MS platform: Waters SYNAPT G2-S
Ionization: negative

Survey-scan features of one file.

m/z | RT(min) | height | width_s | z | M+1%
194.924 | 14.02 | 1.4e3 | 4 | - | -
270.870 | 14.02 | 1.3e3 | 4 | - | -
278.896 | 14.02 | 1.3e3 | 5 | - | -
102.933 | 14.02 | 1.2e3 | 6 | - | -
588.818 | 14.02 | 1.2e3 | 6 | - | -
222.869 | 14.02 | 1.2e3 | 3 | - | -
520.831 | 14.02 | 1.1e3 | 5 | - | -
224.865 | 14.02 | 1.0e3 | 6 | - | -
348.828 | 14.02 | 1.0e3 | 4 | - | -
114.989 | 14.02 | 9.2e2 | 7 | - | -
308.906 | 14.02 | 8.7e2 | 10 | - | -
394.851 | 14.02 | 8.4e2 | 6 | - | -
254.840 | 14.02 | 8.0e2 | 5 | - | -
234.887 | 14.02 | 8.0e2 | 6 | - | -
145.942 | 14.02 | 8.0e2 | 4 | - | -
476.834 | 14.02 | 7.7e2 | 4 | - | -
275.898 | 14.02 | 7.3e2 | 4 | - | -
278.876 | 14.02 | 6.9e2 | 7 | - | -
280.893 | 14.02 | 6.7e2 | 5 | - | -
254.857 | 14.02 | 6.5e2 | 4 | - | -
442.820 | 14.02 | 6.4e2 | 3 | - | -
102.971 | 14.02 | 6.2e2 | 22 | - | -
542.799 | 14.02 | 6.1e2 | 4 | - | -
580.793 | 14.02 | 5.8e2 | 5 | - | -
310.886 | 14.02 | 5.7e2 | 6 | - | -
256.856 | 14.02 | 5.5e2 | 5 | - | -
280.858 | 14.02 | 5.2e2 | 5 | - | -
624.765 | 14.02 | 4.7e2 | 5 | - | -
584.729 | 14.02 | 4.6e2 | 5 | - | -
422.812 | 14.02 | 4.6e2 | 3 | - | -
86.976 | 14.02 | 4.6e2 | 13 | - | -
148.919 | 14.02 | 4.4e2 | 6 | - | -
326.881 | 14.02 | 4.3e2 | 5 | - | -
478.804 | 14.02 | 4.0e2 | 7 | - | -
396.846 | 14.02 | 3.9e2 | 7 | - | -
174.864 | 14.02 | 3.9e2 | 4 | - | -
354.860 | 14.02 | 3.8e2 | 6 | - | -
101.952 | 14.02 | 3.4e2 | 4 | - | -
282.852 | 14.02 | 2.7e2 | 5 | - | -
444.826 | 14.02 | 2.6e2 | 8 | - | -
730.713 | 14.02 | 2.2e2 | 7 | - | -
342.836 | 14.04 | 1.5e3 | 5 | - | -
542.781 | 14.04 | 8.4e2 | 6 | - | -
606.788 | 14.04 | 8.3e2 | 5 | - | -
460.857 | 14.04 | 7.3e2 | 5 | - | -
328.859 | 14.04 | 7.0e2 | 8 | - | -
524.809 | 14.04 | 6.7e2 | 8 | - | -
148.939 | 14.04 | 5.1e2 | 4 | - | -
544.822 | 14.04 | 4.7e2 | 11 | - | -
422.845 | 14.04 | 4.0e2 | 6 | - | -
650.786 | 14.04 | 3.9e2 | 7 | - | -
758.712 | 14.04 | 3.4e2 | 8 | - | -
462.806 | 14.04 | 3.1e2 | 8 | - | -
150.938 | 14.04 | 3.0e2 | 21 | - | -
664.756 | 14.04 | 2.5e2 | 7 | - | -
116.987 | 14.04 | 2.4e2 | 18 | - | -
146.939 | 14.06 | 1.5e3 | 5 | - | -
102.949 | 14.06 | 1.0e3 | 5 | - | -
276.896 | 14.06 | 9.6e2 | 6 | - | -
388.874 | 14.06 | 8.1e2 | 6 | - | -
340.836 | 14.06 | 7.3e2 | 6 | - | -
536.803 | 14.06 | 7.2e2 | 4 | - | -
450.843 | 14.06 | 5.6e2 | 8 | - | -
152.916 | 14.06 | 5.2e2 | 13 | - | -
522.830 | 14.06 | 4.5e2 | 5 | - | -
294.888 | 14.06 | 4.3e2 | 10 | - | -
530.820 | 14.06 | 3.8e2 | 12 | - | -
592.794 | 14.06 | 3.6e2 | 7 | - | -
132.927 | 14.06 | 2.9e2 | 16 | - | -
608.762 | 14.06 | 2.4e2 | 9 | - | -
372.901 | 14.08 | 1.5e3 | 8 | - | -
392.849 | 14.08 | 1.3e3 | 10 | - | -
508.875 | 14.08 | 1.1e3 | 17 | - | -
308.890 | 14.08 | 9.0e2 | 10 | - | -
502.857 | 14.08 | 8.2e2 | 9 | - | -
570.845 | 14.08 | 8.1e2 | 6 | - | -
354.895 | 14.08 | 6.6e2 | 7 | - | -
506.836 | 14.08 | 6.6e2 | 8 | - | -
456.860 | 14.08 | 6.4e2 | 11 | - | -
178.949 | 14.08 | 6.2e2 | 11 | - | -
278.914 | 14.08 | 6.2e2 | 13 | - | -
522.808 | 14.08 | 5.4e2 | 6 | - | -
544.792 | 14.08 | 5.3e2 | 7 | - | -
438.847 | 14.08 | 5.3e2 | 5 | - | -
408.821 | 14.08 | 4.7e2 | 7 | - | -
268.869 | 14.08 | 4.6e2 | 8 | - | -
226.965 | 14.08 | 4.3e2 | 13 | - | -
476.810 | 14.08 | 4.1e2 | 12 | - | -
292.889 | 14.08 | 4.0e2 | 7 | - | -
658.779 | 14.08 | 3.7e2 | 5 | - | -
290.884 | 14.08 | 3.7e2 | 12 | - | -
428.887 | 14.08 | 2.6e2 | 8 | - | -
842.653 | 14.08 | 2.3e2 | 7 | - | -
444.864 | 14.09 | 1.1e3 | 14 | - | -
512.851 | 14.09 | 8.9e2 | 9 | - | -
576.862 | 14.09 | 8.1e2 | 7 | - | -
376.877 | 14.09 | 6.3e2 | 13 | - | -
326.901 | 14.09 | 5.3e2 | 10 | - | -
574.823 | 14.09 | 5.1e2 | 4 | - | -
246.887 | 14.09 | 4.3e2 | 16 | - | -
